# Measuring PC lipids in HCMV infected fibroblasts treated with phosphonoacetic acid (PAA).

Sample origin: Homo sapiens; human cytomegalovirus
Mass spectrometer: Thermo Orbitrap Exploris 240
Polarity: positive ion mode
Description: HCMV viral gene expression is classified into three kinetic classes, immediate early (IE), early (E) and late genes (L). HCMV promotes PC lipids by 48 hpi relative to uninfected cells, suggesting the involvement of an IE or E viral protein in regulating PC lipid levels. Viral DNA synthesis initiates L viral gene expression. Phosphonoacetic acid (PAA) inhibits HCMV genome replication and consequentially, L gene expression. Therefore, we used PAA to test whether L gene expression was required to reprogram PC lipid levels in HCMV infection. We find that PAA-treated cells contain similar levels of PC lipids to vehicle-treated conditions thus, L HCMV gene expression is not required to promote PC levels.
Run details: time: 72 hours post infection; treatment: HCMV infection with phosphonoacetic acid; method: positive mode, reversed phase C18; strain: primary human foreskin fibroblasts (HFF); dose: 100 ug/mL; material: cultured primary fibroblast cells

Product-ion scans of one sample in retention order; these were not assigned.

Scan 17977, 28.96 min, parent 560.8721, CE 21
[68.9538, 0.728] [91.1294, 0.720] [158.0369, 0.723] [158.9645, 1.000] [198.1575, 0.624] [256.1356, 0.769] [269.8241, 0.667]

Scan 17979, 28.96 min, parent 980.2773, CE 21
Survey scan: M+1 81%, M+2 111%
[121.0078, 0.156] [126.8372, 0.197] [128.8496, 0.180] [136.0109, 0.194] [203.0851, 1.000] [222.1291, 0.168] [233.0397, 0.170] [238.2134, 0.184] [250.0802, 0.196] [259.0139, 0.182] [267.2272, 0.179] [297.1529, 0.202] [351.2792, 0.182] [432.0220, 0.178] [709.0422, 0.189]

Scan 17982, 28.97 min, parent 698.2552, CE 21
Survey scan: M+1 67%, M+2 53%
[108.9191, 0.199] [173.8661, 0.185] [186.1235, 0.173] [221.0844, 0.534] [239.0945, 0.473] [254.9674, 0.182] [295.1018, 0.274] [306.1285, 0.174] [313.1137, 0.225] [369.1217, 0.322] [414.2046, 0.202] [698.2565, 1.000]

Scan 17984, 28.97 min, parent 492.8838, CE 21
[63.0652, 0.054] [73.0232, 0.055] [102.1276, 1.000] [158.9642, 0.129] [411.9566, 0.064] [492.8842, 0.092]

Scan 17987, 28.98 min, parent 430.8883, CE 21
[59.0663, 0.277] [98.9841, 0.655] [158.9643, 1.000] [186.7775, 0.274] [208.9531, 0.429] [237.0462, 0.267] [275.3326, 0.258] [351.7258, 0.246] [413.4546, 0.268] [430.8865, 0.347]

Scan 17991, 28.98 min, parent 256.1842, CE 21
[127.8909, 0.015] [194.0092, 0.138] [256.1841, 1.000]

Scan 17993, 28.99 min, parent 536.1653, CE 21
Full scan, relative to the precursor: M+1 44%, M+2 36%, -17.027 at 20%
[133.0427, 0.287] [157.0701, 0.324] [281.0518, 0.389] [299.0615, 0.694] [494.9469, 0.302] [496.5322, 0.291] [536.1644, 1.000]

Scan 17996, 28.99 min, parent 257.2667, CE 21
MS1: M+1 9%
[62.8855, 0.056] [203.0851, 0.354] [257.2669, 1.000]

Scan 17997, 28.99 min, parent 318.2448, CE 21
[53.1048, 1.000] [60.3941, 0.894] [60.9694, 0.825] [70.9002, 0.818] [76.1829, 0.832] [117.3880, 0.992] [121.4406, 0.912]

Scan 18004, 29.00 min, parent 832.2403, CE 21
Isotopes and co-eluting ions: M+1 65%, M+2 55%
[221.0847, 0.140] [225.0429, 0.077] [239.0950, 0.067] [241.7786, 0.040] [281.0504, 0.074] [299.0620, 0.162] [324.8992, 0.041] [355.0700, 0.486] [359.0291, 0.066] [415.0359, 0.091] [429.0887, 0.054] [643.5145, 0.042] [647.1771, 0.049] [769.1661, 0.046] [832.2401, 1.000]

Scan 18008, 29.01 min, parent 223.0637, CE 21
[149.0231, 0.279] [182.1466, 0.195] [200.9825, 0.168] [205.7878, 0.180] [223.0635, 1.000]

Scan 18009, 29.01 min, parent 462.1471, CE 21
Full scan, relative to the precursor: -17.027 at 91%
[70.9555, 1.000] [87.0072, 0.929] [174.9961, 0.904] [188.8452, 0.939] [209.8875, 0.912] [227.9456, 0.817] [346.7067, 0.922]

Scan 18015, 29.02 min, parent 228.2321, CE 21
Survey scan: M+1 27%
[64.8908, 0.062] [85.0960, 0.061] [96.0376, 0.057] [102.9490, 0.058] [161.1028, 0.062] [228.2322, 1.000]

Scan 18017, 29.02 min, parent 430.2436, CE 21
[67.8830, 0.162] [69.0019, 0.157] [98.9843, 0.381] [147.0289, 0.157] [158.9642, 0.517] [167.9878, 0.146] [203.0858, 1.000] [304.6896, 0.163] [345.2202, 0.135] [360.0278, 0.220] [408.3062, 0.159] [430.2436, 0.339]

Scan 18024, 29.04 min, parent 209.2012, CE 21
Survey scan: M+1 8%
[110.9948, 0.020] [129.0914, 0.019] [209.2012, 1.000]

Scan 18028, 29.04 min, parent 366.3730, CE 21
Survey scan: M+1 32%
[106.1262, 0.155] [190.2159, 0.157] [200.8508, 0.165] [203.0855, 0.920] [246.8650, 0.179] [366.3727, 1.000]

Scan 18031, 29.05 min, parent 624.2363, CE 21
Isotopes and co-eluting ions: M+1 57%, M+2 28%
[75.0122, 0.310] [129.9260, 0.397] [183.7958, 0.379] [221.0841, 0.386] [225.0432, 0.366] [239.0950, 0.622] [243.7384, 0.415] [399.2890, 0.351] [399.9036, 0.336] [624.2354, 1.000]

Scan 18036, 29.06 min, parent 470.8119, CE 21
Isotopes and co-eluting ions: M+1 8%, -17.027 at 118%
[57.0794, 0.615] [68.5813, 0.551] [77.2308, 0.526] [82.3700, 0.549] [98.0582, 0.594] [139.7679, 0.532] [207.4092, 0.495] [328.6016, 0.654] [363.7905, 1.000]

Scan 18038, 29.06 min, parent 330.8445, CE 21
[104.7325, 0.835] [110.6248, 0.691] [112.9761, 0.654] [129.4398, 0.688] [189.2555, 0.628] [231.4541, 0.692] [232.5213, 0.696] [330.8446, 1.000]

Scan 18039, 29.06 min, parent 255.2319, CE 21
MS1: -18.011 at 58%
[159.1325, 0.245] [194.0091, 1.000] [215.2341, 0.256] [255.2318, 0.641]

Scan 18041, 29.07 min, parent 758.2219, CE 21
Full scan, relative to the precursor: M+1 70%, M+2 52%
[91.0573, 0.035] [149.0449, 0.096] [167.0552, 0.050] [212.1694, 0.023] [221.0846, 0.066] [225.0431, 0.042] [239.0963, 0.053] [281.0511, 0.148] [299.0616, 0.357] [341.0179, 0.044] [344.9765, 0.033] [355.0701, 0.100] [359.0276, 0.163] [415.0355, 0.127] [429.0886, 0.114] [445.0118, 0.026] [503.1075, 0.145] [758.2212, 1.000]

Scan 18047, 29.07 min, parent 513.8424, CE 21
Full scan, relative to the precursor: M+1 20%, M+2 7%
[96.9239, 0.168] [112.9077, 0.136] [202.0776, 1.000] [228.7395, 0.195]

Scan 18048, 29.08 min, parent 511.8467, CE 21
[57.9243, 0.186] [82.8995, 0.193] [99.0920, 0.216] [123.9731, 0.220] [125.0905, 0.207] [202.0784, 1.000] [203.0824, 0.269] [325.2582, 0.219]

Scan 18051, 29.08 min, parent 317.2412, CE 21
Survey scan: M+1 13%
[90.8987, 0.183] [102.1278, 0.760] [165.8670, 0.188] [167.1378, 0.192] [202.0777, 1.000] [234.2656, 0.249]

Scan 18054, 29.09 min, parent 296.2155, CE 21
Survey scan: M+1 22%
[59.0148, 0.054] [90.9767, 0.236] [125.1074, 0.267] [202.0781, 0.393] [204.0135, 0.057] [207.1858, 0.496] [296.2154, 1.000]

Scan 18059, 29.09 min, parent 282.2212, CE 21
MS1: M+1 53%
[71.8937, 0.184] [71.9983, 0.163] [90.9767, 0.496] [126.9028, 0.202] [202.0779, 1.000] [203.0841, 0.307] [255.1794, 0.195] [282.2215, 0.961]

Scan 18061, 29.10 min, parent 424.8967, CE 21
[90.9768, 0.210] [105.0699, 0.197] [158.9643, 0.370] [202.0778, 1.000] [203.0833, 0.225] [352.8295, 0.171] [373.2847, 0.219] [385.4528, 0.212] [424.8967, 0.429]

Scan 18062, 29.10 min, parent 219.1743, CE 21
[53.9047, 0.072] [62.0883, 0.065] [69.9971, 0.067] [107.9370, 0.068] [129.0113, 0.071] [145.0880, 0.092] [199.9471, 0.078] [202.0776, 0.372] [219.1744, 1.000]

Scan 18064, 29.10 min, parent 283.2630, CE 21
[74.0419, 0.203] [76.9625, 0.202] [82.8855, 0.203] [153.0018, 0.208] [202.0774, 1.000] [203.0850, 0.331] [204.7848, 0.250] [237.0806, 0.225] [283.2630, 0.701]

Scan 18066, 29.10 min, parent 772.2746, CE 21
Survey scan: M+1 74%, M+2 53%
[91.0156, 0.265] [178.2179, 0.198] [202.0779, 1.000] [225.7991, 0.190] [295.1024, 0.236] [298.9678, 0.222] [334.9536, 0.192] [340.7095, 0.198] [405.7209, 0.177] [424.1667, 0.190] [470.4975, 0.201] [471.9269, 0.194] [486.7288, 0.209] [552.8320, 0.187] [772.2715, 0.480]

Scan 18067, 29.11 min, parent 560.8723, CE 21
[72.8927, 0.152] [84.9766, 0.186] [102.9817, 0.161] [111.0799, 0.165] [135.8693, 0.152] [176.2236, 0.162] [202.0777, 1.000] [203.0830, 0.163] [352.4243, 0.159] [402.7842, 0.163] [497.1415, 0.187]

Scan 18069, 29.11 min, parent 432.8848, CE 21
[98.9841, 0.125] [185.7873, 0.131] [202.0781, 1.000] [203.0850, 0.187] [233.1676, 0.134] [327.3178, 0.136] [395.9713, 0.124] [432.8860, 0.342]

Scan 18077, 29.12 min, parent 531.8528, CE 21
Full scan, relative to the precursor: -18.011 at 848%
[59.4345, 0.799] [65.1816, 1.000] [92.3007, 0.759] [93.5662, 0.751] [95.7394, 0.833] [107.6768, 0.767] [112.3215, 0.840] [113.6301, 0.813] [119.5434, 0.747] [130.8830, 0.814] [138.4800, 0.830] [197.5434, 0.854] [203.6153, 0.791] [211.0868, 0.833] [372.1353, 0.843]

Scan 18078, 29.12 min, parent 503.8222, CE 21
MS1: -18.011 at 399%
[92.9200, 0.948] [99.9029, 0.836] [424.1212, 1.000] [463.0434, 0.931] [490.6980, 0.945]

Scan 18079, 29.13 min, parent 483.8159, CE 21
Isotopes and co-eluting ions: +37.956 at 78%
[64.3416, 0.781] [73.8291, 0.617] [78.3436, 0.620] [85.6682, 0.624] [88.4857, 0.671] [98.6240, 0.690] [103.1932, 0.700] [110.3983, 0.613] [117.7013, 0.677] [122.5042, 0.666] [161.8396, 0.684] [230.3721, 0.699] [248.8987, 0.642] [469.7984, 1.000]

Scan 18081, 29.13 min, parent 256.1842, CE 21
[60.0508, 0.020] [62.0103, 0.017] [96.0642, 0.016] [102.9441, 0.018] [151.0125, 0.017] [156.0043, 0.019] [162.9662, 0.017] [194.0094, 0.155] [203.0852, 0.139] [256.1842, 1.000]

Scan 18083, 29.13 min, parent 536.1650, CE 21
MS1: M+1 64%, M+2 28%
[64.9695, 0.291] [74.9673, 0.304] [75.0485, 0.313] [278.7792, 0.311] [281.0504, 0.411] [299.0625, 0.891] [415.0384, 0.338] [536.1640, 1.000]

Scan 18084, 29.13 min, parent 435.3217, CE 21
[75.0654, 0.908] [133.0865, 1.000] [159.8929, 0.974] [194.9989, 0.810] [220.7990, 0.885] [337.2614, 0.871]

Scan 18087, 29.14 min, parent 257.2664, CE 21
[78.9016, 0.055] [81.0462, 0.069] [82.8700, 0.061] [115.1155, 0.065] [155.9711, 0.078] [166.2013, 0.065] [257.2672, 1.000]

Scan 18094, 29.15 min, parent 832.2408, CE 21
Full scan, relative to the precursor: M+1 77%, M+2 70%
[132.0439, 0.048] [149.0451, 0.084] [202.0044, 0.044] [205.2079, 0.049] [221.0848, 0.115] [239.0955, 0.082] [240.8958, 0.043] [281.0514, 0.088] [285.0084, 0.053] [299.0610, 0.219] [355.0700, 0.598] [359.0291, 0.056] [400.9863, 0.057] [415.0363, 0.095] [429.0885, 0.104] [454.2843, 0.048] [691.0157, 0.044] [832.2394, 1.000]

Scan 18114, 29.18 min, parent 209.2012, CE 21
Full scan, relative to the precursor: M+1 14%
[48.0337, 0.015] [149.0233, 0.032] [179.9457, 0.019] [193.8451, 0.019] [203.0855, 0.120] [209.2011, 1.000]

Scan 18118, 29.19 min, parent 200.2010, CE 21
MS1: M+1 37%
[54.0474, 0.022] [74.0964, 0.030] [140.1434, 0.282] [163.1540, 0.022] [200.2009, 1.000]

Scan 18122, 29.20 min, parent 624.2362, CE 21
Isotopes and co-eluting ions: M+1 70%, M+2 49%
[221.0841, 0.432] [225.0433, 0.297] [239.0949, 0.464] [295.1026, 0.817] [369.1202, 0.424] [607.2096, 0.429] [624.2355, 1.000]

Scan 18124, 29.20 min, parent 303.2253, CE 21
[102.1278, 1.000] [148.8477, 0.353] [163.8228, 0.342] [178.0655, 0.376]

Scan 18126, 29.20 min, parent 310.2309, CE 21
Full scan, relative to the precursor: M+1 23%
[61.9918, 0.170] [69.0281, 0.171] [74.8738, 0.188] [90.9766, 0.193] [125.1076, 0.229] [126.9367, 0.167] [203.0853, 0.931] [207.1860, 0.463] [224.0961, 0.173] [299.7533, 0.182] [310.2303, 1.000]

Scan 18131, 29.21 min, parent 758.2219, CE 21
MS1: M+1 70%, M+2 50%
[149.0449, 0.064] [167.0554, 0.040] [221.0845, 0.061] [225.0427, 0.047] [237.0327, 0.025] [239.0951, 0.115] [281.0501, 0.119] [299.0616, 0.407] [341.0178, 0.045] [355.0706, 0.136] [359.0289, 0.158] [415.0374, 0.130] [429.0889, 0.144] [461.8841, 0.024] [503.1058, 0.102] [621.4523, 0.025] [745.3918, 0.026] [758.2209, 1.000]

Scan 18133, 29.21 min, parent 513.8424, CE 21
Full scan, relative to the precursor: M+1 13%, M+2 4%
[68.9817, 0.145] [88.8896, 0.161] [161.9544, 0.126] [186.9757, 0.148] [203.0853, 1.000] [251.2537, 0.134]

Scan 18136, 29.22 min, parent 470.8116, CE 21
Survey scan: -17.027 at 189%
[64.7784, 0.889] [77.8458, 1.000] [92.4082, 0.833] [133.6873, 0.931] [197.2484, 0.827] [213.2694, 0.803] [285.9106, 0.750]

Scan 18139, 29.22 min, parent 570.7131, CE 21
[61.9417, 0.151] [104.9628, 0.160] [197.9067, 0.155] [203.0851, 1.000] [262.0992, 0.145] [350.7339, 0.156]

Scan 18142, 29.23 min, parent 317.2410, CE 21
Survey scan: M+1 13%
[70.0048, 0.149] [92.0612, 0.174] [102.1276, 1.000] [166.9536, 0.192]

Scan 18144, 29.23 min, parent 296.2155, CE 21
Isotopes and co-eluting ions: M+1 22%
[66.8863, 0.059] [90.9767, 0.205] [124.1029, 0.065] [125.1074, 0.155] [144.8924, 0.058] [207.1855, 0.431] [219.7902, 0.062] [278.1017, 0.056] [296.2156, 1.000]

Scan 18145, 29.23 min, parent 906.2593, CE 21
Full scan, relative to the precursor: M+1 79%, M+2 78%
[191.1108, 0.162] [212.1326, 0.136] [223.1065, 0.133] [281.0526, 0.155] [355.0698, 0.517] [359.0288, 0.158] [429.0892, 0.280] [906.2619, 1.000]

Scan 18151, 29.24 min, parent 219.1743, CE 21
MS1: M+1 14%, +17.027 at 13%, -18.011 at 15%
[73.9582, 0.060] [203.0860, 0.360] [219.1745, 1.000]

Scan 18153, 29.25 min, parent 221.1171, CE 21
[64.8971, 0.085] [90.9767, 0.233] [143.0703, 0.079] [221.1168, 1.000]

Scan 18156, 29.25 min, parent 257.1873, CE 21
[59.9721, 0.101] [96.9507, 0.093] [133.0694, 0.092] [162.0487, 0.097] [257.1875, 1.000]

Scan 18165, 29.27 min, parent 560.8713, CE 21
[63.9674, 0.707] [68.8391, 0.660] [141.2437, 0.646] [158.9640, 1.000] [198.2576, 0.738] [212.6508, 0.597] [216.2879, 0.651] [278.1737, 0.685]

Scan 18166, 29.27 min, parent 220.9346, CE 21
[90.9767, 0.576] [93.1141, 0.151] [112.0586, 0.205] [140.9940, 0.158] [161.0957, 0.173] [180.8835, 0.190] [203.0853, 1.000] [214.1167, 0.178]

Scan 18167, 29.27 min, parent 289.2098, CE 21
[54.0738, 0.387] [61.8858, 0.479] [71.9154, 0.361] [73.9163, 0.354] [80.9561, 0.353] [88.1124, 0.485] [90.9766, 0.966] [122.8777, 0.392] [220.9346, 1.000]

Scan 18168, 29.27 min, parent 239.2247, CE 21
[102.1279, 0.383] [133.0858, 0.241] [166.8748, 0.171] [203.0855, 1.000]

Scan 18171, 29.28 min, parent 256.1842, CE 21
[60.9102, 0.016] [66.0560, 0.017] [71.0559, 0.016] [88.0755, 0.017] [114.1421, 0.017] [194.0091, 0.119] [233.2282, 0.017] [256.1841, 1.000]

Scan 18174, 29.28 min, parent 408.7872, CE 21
[62.7679, 0.712] [102.1260, 0.669] [103.2412, 0.633] [192.7191, 0.730] [318.7921, 0.924] [336.8040, 1.000]

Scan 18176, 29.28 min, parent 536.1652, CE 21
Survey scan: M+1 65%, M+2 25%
[167.1547, 0.185] [202.0781, 0.958] [203.0826, 0.172] [224.0613, 0.157] [281.0516, 0.191] [299.0616, 0.500] [314.1115, 0.172] [347.8569, 0.194] [415.0365, 0.265] [503.1049, 0.221] [536.1649, 1.000]

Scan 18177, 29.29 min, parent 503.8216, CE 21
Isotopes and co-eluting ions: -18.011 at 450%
[86.8681, 0.165] [143.0548, 0.170] [184.1249, 0.203] [202.0780, 1.000] [292.1580, 0.160] [423.2079, 0.180]

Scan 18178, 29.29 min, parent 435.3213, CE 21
[68.0776, 0.239] [105.8168, 0.192] [123.7425, 0.207] [124.5632, 0.211] [202.0776, 1.000] [311.0237, 0.247]

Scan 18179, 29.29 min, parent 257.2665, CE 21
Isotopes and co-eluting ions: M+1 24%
[56.9193, 0.071] [183.0518, 0.064] [202.0779, 0.294] [203.0822, 0.089] [216.8089, 0.070] [257.2671, 1.000]

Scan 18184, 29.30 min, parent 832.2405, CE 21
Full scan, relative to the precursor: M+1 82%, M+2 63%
[119.9780, 0.056] [155.0641, 0.058] [202.0776, 0.257] [221.0848, 0.069] [246.8537, 0.053] [254.1616, 0.061] [280.1642, 0.049] [281.0504, 0.115] [299.0620, 0.207] [355.0700, 0.634] [356.0710, 0.064] [359.0282, 0.083] [383.1316, 0.054] [388.6563, 0.059] [636.4132, 0.053] [832.2397, 1.000]

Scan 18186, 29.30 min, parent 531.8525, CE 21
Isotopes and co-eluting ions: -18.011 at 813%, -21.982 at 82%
[62.3686, 0.220] [64.1250, 0.225] [78.9697, 0.215] [169.7549, 0.232] [202.0780, 1.000] [456.7665, 0.239]

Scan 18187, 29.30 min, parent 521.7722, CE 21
[93.9161, 0.183] [202.0773, 1.000] [330.8461, 0.234] [434.0662, 0.177] [496.5457, 0.176] [521.7745, 0.202]

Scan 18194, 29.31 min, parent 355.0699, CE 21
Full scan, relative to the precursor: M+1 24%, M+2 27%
[73.0468, 0.161] [136.9118, 0.078] [202.0779, 0.395] [203.0818, 0.087] [285.0087, 0.109] [288.9026, 0.072] [355.0697, 1.000]

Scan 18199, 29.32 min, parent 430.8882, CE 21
[72.0165, 0.226] [72.8949, 0.203] [84.0089, 0.205] [98.9843, 0.473] [104.8904, 0.206] [120.0717, 0.200] [126.9480, 0.233] [138.9780, 0.218] [154.2030, 0.213] [158.9644, 0.655] [160.9620, 0.239] [186.1586, 0.214] [202.0773, 1.000] [338.0003, 0.251] [382.0016, 0.276]

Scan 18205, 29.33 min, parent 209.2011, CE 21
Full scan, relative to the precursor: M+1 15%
[145.0210, 0.020] [209.2011, 1.000]

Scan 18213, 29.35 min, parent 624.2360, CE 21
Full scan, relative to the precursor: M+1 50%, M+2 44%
[221.0848, 0.738] [225.0430, 0.483] [239.0946, 0.512] [268.0178, 0.355] [295.1022, 0.666] [299.0623, 0.493] [624.2384, 1.000]

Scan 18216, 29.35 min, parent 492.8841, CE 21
[93.8851, 0.090] [98.0219, 0.084] [102.1277, 1.000] [132.9829, 0.080] [156.1042, 0.098] [158.9641, 0.104] [203.0856, 0.617] [340.0147, 0.083] [410.9440, 0.080] [492.8836, 0.163]

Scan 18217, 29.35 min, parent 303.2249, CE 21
[74.0130, 0.112] [76.0668, 0.124] [85.9908, 0.110] [97.0514, 0.121] [102.1278, 0.422] [203.0854, 1.000]
